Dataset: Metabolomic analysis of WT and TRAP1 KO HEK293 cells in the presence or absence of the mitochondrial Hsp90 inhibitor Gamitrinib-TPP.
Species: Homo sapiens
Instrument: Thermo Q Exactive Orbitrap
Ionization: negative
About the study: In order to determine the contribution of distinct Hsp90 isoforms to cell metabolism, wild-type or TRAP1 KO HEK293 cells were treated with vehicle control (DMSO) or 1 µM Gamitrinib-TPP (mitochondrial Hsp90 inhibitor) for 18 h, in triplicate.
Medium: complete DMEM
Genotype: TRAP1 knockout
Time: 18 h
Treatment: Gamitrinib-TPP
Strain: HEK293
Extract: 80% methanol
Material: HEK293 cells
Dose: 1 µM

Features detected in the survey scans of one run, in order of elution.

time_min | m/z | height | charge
10.55 | 216.088 | 6.1e4 | -
10.55 | 194.059 | 5.7e4 | -
10.59 | 168.914 | 7.0e4 | -
10.59 | 263.097 | 6.7e4 | -
10.59 | 383.081 | 6.5e4 | -
10.59 | 299.986 | 6.4e4 | -
10.59 | 154.934 | 5.6e4 | -
10.59 | 385.975 | 5.6e4 | -
10.59 | 302.082 | 5.6e4 | -
10.59 | 381.905 | 4.9e4 | -
10.61 | 144.970 | 2.0e5 | -
10.61 | 146.866 | 1.9e5 | -
10.61 | 346.891 | 1.2e5 | -
10.61 | 329.483 | 1.1e5 | -
10.61 | 356.983 | 9.6e4 | -
10.61 | 278.929 | 9.5e4 | -
10.61 | 330.481 | 7.5e4 | -
10.61 | 199.970 | 5.8e4 | -
10.61 | 127.943 | 5.1e4 | -
10.63 | 220.938 | 2.3e5 | -
10.63 | 257.925 | 2.3e5 | -
10.63 | 347.103 | 1.4e5 | -
10.63 | 357.915 | 1.2e5 | -
10.63 | 277.931 | 1.1e5 | -
10.63 | 260.918 | 9.7e4 | -
10.63 | 246.982 | 9.1e4 | -
10.63 | 148.864 | 8.6e4 | -
10.63 | 255.938 | 8.5e4 | -
10.63 | 218.067 | 8.1e4 | -
10.63 | 91.967 | 7.8e4 | -
10.63 | 335.051 | 7.0e4 | -
10.63 | 164.012 | 6.2e4 | -
10.65 | 236.114 | 2.1e5 | -
10.65 | 74.940 | 1.7e5 | -
10.65 | 125.946 | 1.6e5 | -
10.65 | 275.935 | 1.4e5 | -
10.65 | 435.893 | 1.1e5 | -
10.65 | 106.923 | 1.0e5 | -
10.65 | 250.976 | 9.3e4 | -
10.65 | 302.928 | 9.0e4 | -
10.65 | 198.017 | 8.5e4 | -
10.65 | 354.986 | 8.1e4 | -
10.65 | 484.879 | 7.3e4 | -
10.65 | 380.103 | 6.7e4 | -
10.65 | 668.035 | 4.0e4 | -
10.67 | 216.046 | 3.2e5 | 1
10.67 | 166.039 | 3.2e5 | -
10.67 | 89.970 | 3.0e5 | -
10.67 | 197.973 | 2.7e5 | -
10.67 | 144.870 | 2.3e5 | -
10.67 | 124.013 | 2.0e5 | -
10.67 | 318.011 | 2.0e5 | -
10.67 | 240.982 | 1.8e5 | -
10.67 | 202.971 | 1.8e5 | -
10.67 | 543.015 | 1.8e5 | -
10.67 | 301.983 | 1.7e5 | -
10.67 | 238.985 | 1.7e5 | -
10.67 | 303.980 | 1.6e5 | -
10.67 | 521.033 | 1.6e5 | -
10.67 | 123.949 | 1.5e5 | -
10.67 | 355.985 | 1.3e5 | -
10.67 | 124.000 | 1.2e5 | -
10.67 | 161.981 | 1.1e5 | -
10.67 | 328.484 | 1.1e5 | -
10.67 | 108.920 | 1.0e5 | -
10.67 | 158.082 | 8.9e4 | -
10.67 | 206.103 | 7.5e4 | -
10.69 | 440.872 | 2.6e5 | -
10.69 | 326.065 | 2.3e5 | -
10.69 | 236.078 | 2.2e5 | -
10.69 | 145.081 | 2.1e5 | -
10.69 | 318.077 | 2.1e5 | -
10.69 | 355.919 | 1.6e5 | -
10.69 | 249.109 | 1.5e5 | -
10.69 | 379.909 | 1.5e5 | -
10.69 | 259.921 | 1.3e5 | -
10.69 | 124.015 | 1.2e5 | -
10.69 | 396.063 | 9.9e4 | -
10.69 | 331.480 | 5.6e4 | -
10.69 | 303.023 | 3.8e4 | -
10.69 | 70.028 | 2.5e4 | -
10.71 | 356.915 | 2.8e5 | -
10.71 | 434.893 | 2.4e5 | -
10.71 | 288.067 | 1.7e5 | -
10.71 | 564.999 | 1.6e5 | -
10.71 | 200.951 | 1.3e5 | -
10.71 | 128.048 | 1.2e5 | -
10.71 | 139.004 | 1.1e5 | -
10.71 | 439.055 | 1.0e5 | -
10.73 | 384.077 | 2.9e5 | -
10.73 | 241.005 | 2.4e5 | -
10.73 | 380.906 | 2.1e5 | -
10.73 | 199.954 | 2.0e5 | -
10.73 | 233.935 | 1.8e5 | -
10.73 | 82.972 | 1.7e5 | -
10.73 | 316.097 | 1.6e5 | -
10.73 | 337.125 | 1.6e5 | -
10.73 | 235.931 | 1.5e5 | -
10.73 | 439.876 | 1.3e5 | -
10.73 | 433.896 | 1.3e5 | -
10.73 | 358.912 | 1.3e5 | -
10.73 | 277.051 | 1.2e5 | -
10.73 | 381.000 | 1.2e5 | -
10.73 | 360.087 | 9.5e4 | -
10.73 | 433.974 | 8.4e4 | -
10.73 | 84.045 | 5.4e4 | -
10.75 | 275.054 | 3.2e5 | -
10.75 | 72.993 | 2.0e5 | -
10.75 | 352.014 | 1.8e5 | -
10.75 | 135.945 | 1.8e5 | -
10.75 | 158.046 | 1.4e5 | -
10.75 | 261.013 | 1.4e5 | -
10.75 | 169.098 | 1.3e5 | -
10.75 | 290.088 | 1.2e5 | -
10.75 | 317.084 | 9.1e4 | -
10.75 | 328.062 | 8.3e4 | -
10.75 | 256.935 | 4.2e4 | -
10.77 | 259.016 | 3.1e5 | -
10.77 | 236.928 | 2.7e5 | -
10.77 | 126.031 | 2.1e5 | -
10.77 | 173.968 | 1.9e5 | -
10.77 | 182.035 | 1.5e5 | -
10.77 | 316.902 | 1.4e5 | -
10.77 | 436.890 | 1.3e5 | -
10.77 | 409.973 | 1.1e5 | -
10.77 | 497.013 | 9.9e4 | -
10.77 | 223.039 | 9.6e4 | -
10.77 | 127.056 | 9.4e4 | -
10.77 | 142.038 | 9.4e4 | -
10.79 | 315.905 | 2.1e5 | -
10.79 | 128.010 | 2.0e5 | -
10.79 | 344.075 | 1.8e5 | -
10.79 | 243.002 | 7.4e4 | -
10.80 | 166.039 | 2.9e5 | -
10.80 | 108.902 | 2.6e5 | -
10.80 | 201.077 | 2.4e5 | -
10.80 | 366.886 | 2.4e5 | -
10.80 | 289.908 | 2.3e5 | -
10.80 | 141.031 | 2.3e5 | -
10.80 | 162.843 | 2.0e5 | -
10.80 | 132.030 | 2.0e5 | -
10.80 | 390.886 | 2.0e5 | -
10.80 | 187.098 | 1.8e5 | -
10.80 | 126.020 | 1.7e5 | -
10.80 | 169.834 | 1.7e5 | -
10.80 | 268.901 | 1.7e5 | -
10.80 | 137.036 | 1.6e5 | -
10.80 | 407.975 | 1.6e5 | -
10.80 | 164.839 | 1.6e5 | -
10.80 | 78.959 | 1.6e5 | -
10.80 | 246.057 | 1.3e5 | -
10.80 | 414.875 | 1.3e5 | -
10.80 | 166.975 | 1.3e5 | -
10.80 | 95.976 | 1.3e5 | -
10.80 | 176.981 | 1.3e5 | -
10.80 | 123.020 | 1.2e5 | -
10.80 | 338.895 | 1.2e5 | -
10.80 | 371.071 | 1.1e5 | -
10.80 | 233.924 | 1.1e5 | -
10.80 | 130.039 | 1.0e5 | -
10.80 | 442.868 | 1.0e5 | -
10.80 | 127.001 | 9.8e4 | -
10.80 | 188.068 | 9.8e4 | -
10.80 | 126.936 | 9.6e4 | -
10.80 | 254.882 | 9.3e4 | -
10.80 | 234.921 | 9.0e4 | -
10.80 | 138.875 | 7.8e4 | -
10.80 | 278.938 | 7.5e4 | -
10.80 | 101.072 | 4.9e4 | -
10.80 | 140.994 | 4.7e4 | -
10.82 | 110.899 | 2.1e5 | -
10.82 | 334.912 | 1.5e5 | -
10.82 | 396.865 | 1.2e5 | -
10.82 | 431.027 | 9.9e4 | -
10.82 | 429.030 | 9.0e4 | -
10.82 | 330.078 | 8.1e4 | -
10.82 | 395.145 | 7.4e4 | -
10.82 | 254.962 | 4.3e4 | -
10.84 | 217.083 | 2.9e5 | -
10.84 | 313.113 | 2.8e5 | -
10.84 | 218.994 | 1.6e5 | -
10.84 | 158.082 | 1.1e5 | -
10.84 | 299.880 | 9.3e4 | -
10.84 | 264.973 | 8.1e4 | -
10.84 | 336.909 | 6.5e4 | -
10.86 | 328.081 | 2.1e5 | -
10.86 | 143.047 | 1.2e5 | -
10.86 | 276.953 | 9.7e4 | -
10.86 | 321.049 | 8.5e4 | -
10.86 | 168.914 | 7.0e4 | -
10.86 | 141.019 | 7.0e4 | -
10.86 | 376.896 | 6.6e4 | -
10.86 | 128.933 | 6.0e4 | -
10.86 | 217.108 | 5.4e4 | -
10.86 | 231.028 | 4.5e4 | -
10.88 | 292.104 | 2.9e5 | -
10.88 | 210.939 | 2.9e5 | -
10.88 | 318.938 | 2.0e5 | -
10.88 | 174.954 | 1.5e5 | -
10.88 | 237.124 | 1.5e5 | -
10.88 | 212.936 | 1.3e5 | -
10.88 | 203.093 | 1.1e5 | -
10.88 | 392.883 | 8.1e4 | -
10.88 | 209.938 | 7.5e4 | -
10.88 | 82.030 | 5.5e4 | -
10.90 | 246.020 | 1.4e5 | -
10.90 | 206.017 | 1.3e5 | -
10.90 | 320.092 | 1.1e5 | -
10.90 | 293.081 | 1.1e5 | -
10.90 | 140.072 | 1.0e5 | -
10.90 | 231.088 | 7.9e4 | -
10.90 | 305.099 | 6.9e4 | -
10.90 | 278.950 | 6.9e4 | -
10.90 | 378.893 | 6.7e4 | -
10.90 | 334.054 | 6.5e4 | -
10.90 | 219.087 | 6.2e4 | -
10.90 | 128.018 | 6.1e4 | -
10.90 | 208.855 | 5.2e4 | -
10.90 | 139.999 | 5.0e4 | -
10.90 | 210.921 | 5.0e4 | -
10.90 | 220.887 | 4.7e4 | -
10.90 | 200.932 | 4.7e4 | -
10.90 | 130.059 | 4.4e4 | -
10.92 | 299.025 | 2.4e5 | -
10.92 | 210.842 | 2.3e5 | -
10.92 | 320.935 | 2.3e5 | -
10.92 | 132.043 | 1.2e5 | -
10.92 | 211.001 | 1.2e5 | -
10.92 | 290.906 | 1.1e5 | -
10.92 | 212.839 | 9.3e4 | -
10.92 | 302.082 | 9.3e4 | -
10.92 | 322.932 | 9.1e4 | -
10.92 | 252.884 | 8.1e4 | -
10.92 | 218.049 | 8.1e4 | -
10.92 | 273.101 | 7.0e4 | -
10.92 | 282.778 | 6.8e4 | -
10.92 | 316.026 | 6.5e4 | -
10.92 | 298.028 | 5.8e4 | -
10.92 | 137.941 | 5.1e4 | -
10.92 | 133.992 | 4.6e4 | -
10.92 | 172.062 | 4.5e4 | -
10.92 | 135.895 | 3.9e4 | -
10.94 | 216.046 | 2.3e5 | -
10.94 | 270.798 | 2.2e5 | -
10.94 | 266.804 | 2.0e5 | -
10.94 | 169.020 | 1.7e5 | -
10.94 | 208.845 | 1.6e5 | -
10.94 | 154.881 | 1.5e5 | -
10.94 | 131.041 | 1.2e5 | -
10.94 | 284.775 | 1.1e5 | -
10.94 | 272.795 | 1.0e5 | -
10.94 | 131.051 | 9.3e4 | -
10.94 | 171.139 | 8.4e4 | -
10.94 | 286.772 | 8.3e4 | -
10.94 | 206.049 | 7.4e4 | -
10.94 | 192.958 | 6.5e4 | -
10.94 | 436.852 | 5.5e4 | -
10.94 | 386.039 | 4.9e4 | -
10.94 | 229.072 | 4.5e4 | -
10.94 | 128.031 | 4.2e4 | -
10.94 | 215.093 | 4.0e4 | -
10.96 | 348.087 | 1.6e5 | -
10.96 | 203.056 | 1.4e5 | -
10.96 | 411.089 | 1.2e5 | -
10.96 | 82.954 | 8.8e4 | -
10.96 | 226.002 | 7.5e4 | -
10.96 | 134.951 | 5.5e4 | -
10.96 | 246.963 | 5.5e4 | -
10.96 | 142.026 | 5.2e4 | -
10.96 | 387.041 | 4.2e4 | -
10.96 | 249.098 | 3.8e4 | -
10.96 | 140.994 | 3.7e4 | -
10.98 | 189.005 | 2.2e5 | -
10.98 | 131.957 | 1.7e5 | -
10.98 | 231.099 | 1.1e5 | -
10.98 | 191.002 | 9.9e4 | -
10.98 | 307.130 | 6.9e4 | -
10.98 | 133.954 | 6.4e4 | -
10.98 | 248.961 | 3.7e4 | -
11.00 | 319.027 | 1.7e5 | -
11.00 | 578.030 | 5.9e4 | -
11.00 | 152.937 | 5.1e4 | -
11.00 | 780.030 | 4.5e4 | -
11.00 | 174.041 | 3.9e4 | -
11.02 | 576.033 | 1.5e5 | -
11.04 | 720.070 | 2.2e5 | 1
11.04 | 208.927 | 8.8e4 | -
11.04 | 778.033 | 7.5e4 | -
11.04 | 482.988 | 5.5e4 | -
11.04 | 835.996 | 3.9e4 | -
11.04 | 837.992 | 3.8e4 | -
11.04 | 113.989 | 2.9e4 | -
11.04 | 180.990 | 2.4e4 | -
11.06 | 344.095 | 3.0e5 | -
11.06 | 540.054 | 2.5e5 | 1
11.06 | 180.088 | 1.6e5 | -
11.06 | 210.939 | 1.4e5 | -
11.06 | 425.029 | 1.1e5 | -
11.06 | 263.125 | 9.8e4 | -
11.06 | 171.066 | 9.0e4 | -
11.06 | 124.991 | 5.0e4 | -
11.06 | 76.781 | 4.2e4 | -
11.06 | 113.061 | 4.1e4 | -
11.06 | 154.026 | 3.3e4 | -
11.06 | 265.148 | 3.2e4 | -
11.06 | 137.987 | 3.1e4 | -
11.06 | 340.024 | 3.1e4 | -
11.06 | 170.082 | 3.0e4 | -
11.08 | 423.032 | 1.5e5 | -
11.08 | 615.242 | 9.3e4 | -
11.08 | 343.082 | 8.9e4 | -
11.08 | 432.130 | 7.1e4 | -
11.08 | 370.110 | 5.6e4 | -
11.08 | 339.087 | 5.5e4 | -
11.08 | 481.080 | 5.3e4 | -
11.08 | 210.923 | 4.9e4 | -
11.08 | 143.083 | 4.0e4 | -
11.08 | 159.030 | 3.6e4 | -
11.08 | 139.040 | 3.2e4 | -
11.08 | 119.031 | 2.9e4 | -
11.11 | 318.077 | 1.8e5 | -
11.11 | 480.991 | 5.3e4 | -
11.11 | 311.169 | 5.1e4 | -
11.11 | 439.006 | 3.5e4 | -
11.11 | 212.887 | 3.4e4 | -
11.11 | 178.978 | 3.1e4 | -
11.11 | 360.087 | 2.6e4 | -
11.11 | 144.042 | 2.5e4 | -
11.13 | 140.012 | 6.3e4 | -
11.13 | 303.001 | 3.3e4 | -
11.13 | 148.062 | 3.0e4 | -
11.13 | 272.007 | 2.6e4 | -
11.13 | 129.970 | 2.6e4 | -
11.15 | 225.099 | 2.2e5 | -
11.15 | 303.997 | 8.7e4 | -
11.15 | 208.945 | 8.3e4 | -
11.15 | 329.076 | 3.5e4 | -
11.15 | 169.051 | 2.6e4 | -
11.17 | 321.130 | 1.7e5 | -
11.17 | 150.023 | 6.8e4 | -
11.17 | 219.953 | 6.3e4 | -
11.17 | 328.024 | 4.9e4 | -
11.17 | 190.015 | 4.0e4 | -
11.17 | 277.911 | 4.0e4 | -
11.17 | 279.908 | 3.8e4 | -
11.17 | 389.118 | 3.6e4 | -
11.17 | 119.947 | 3.3e4 | -
11.17 | 159.103 | 3.3e4 | -
11.19 | 136.015 | 5.4e4 | -
11.19 | 221.950 | 4.3e4 | -
11.19 | 104.039 | 3.8e4 | -
11.19 | 284.990 | 3.4e4 | -
11.21 | 366.886 | 6.1e4 | -
11.21 | 144.111 | 5.8e4 | -
11.21 | 270.899 | 4.9e4 | -
11.21 | 135.020 | 4.6e4 | -
11.21 | 444.031 | 3.7e4 | -
11.21 | 149.024 | 3.3e4 | -
11.21 | 296.033 | 3.0e4 | -
11.21 | 236.953 | 2.5e4 | -
11.23 | 186.038 | 3.1e5 | -
11.23 | 364.889 | 1.3e5 | -
11.23 | 285.987 | 1.1e5 | -
11.23 | 278.999 | 1.1e5 | 1
11.23 | 355.978 | 8.1e4 | -
11.23 | 233.924 | 6.0e4 | -
11.23 | 120.020 | 5.5e4 | -
11.23 | 310.902 | 5.2e4 | -
11.23 | 141.013 | 3.2e4 | -
11.25 | 294.037 | 9.6e4 | -
11.25 | 279.997 | 9.2e4 | -
11.25 | 686.109 | 8.4e4 | -
11.25 | 182.013 | 8.2e4 | -
11.25 | 192.088 | 7.8e4 | -
11.25 | 313.931 | 4.6e4 | -
11.25 | 268.042 | 3.6e4 | -
11.25 | 189.013 | 2.9e4 | -
11.27 | 133.014 | 2.4e5 | -
11.27 | 159.066 | 2.4e5 | -
11.27 | 134.895 | 2.0e5 | -
11.27 | 131.083 | 1.7e5 | -
11.27 | 376.102 | 1.7e5 | -
11.27 | 210.065 | 1.4e5 | -
11.27 | 187.061 | 1.4e5 | -
11.27 | 146.025 | 1.2e5 | -
11.27 | 284.099 | 1.2e5 | -
11.27 | 243.028 | 1.1e5 | -
11.27 | 174.041 | 9.5e4 | -
11.27 | 238.093 | 8.6e4 | -
11.27 | 151.026 | 7.0e4 | -
11.27 | 344.019 | 5.4e4 | -
11.27 | 378.089 | 5.4e4 | -
11.27 | 202.072 | 5.0e4 | -
11.27 | 324.047 | 4.5e4 | -
11.27 | 212.062 | 4.1e4 | -
11.27 | 234.921 | 4.1e4 | -
11.27 | 216.088 | 3.9e4 | -
11.27 | 292.892 | 3.2e4 | -
11.27 | 166.054 | 3.0e4 | -
11.29 | 223.020 | 7.6e4 | -
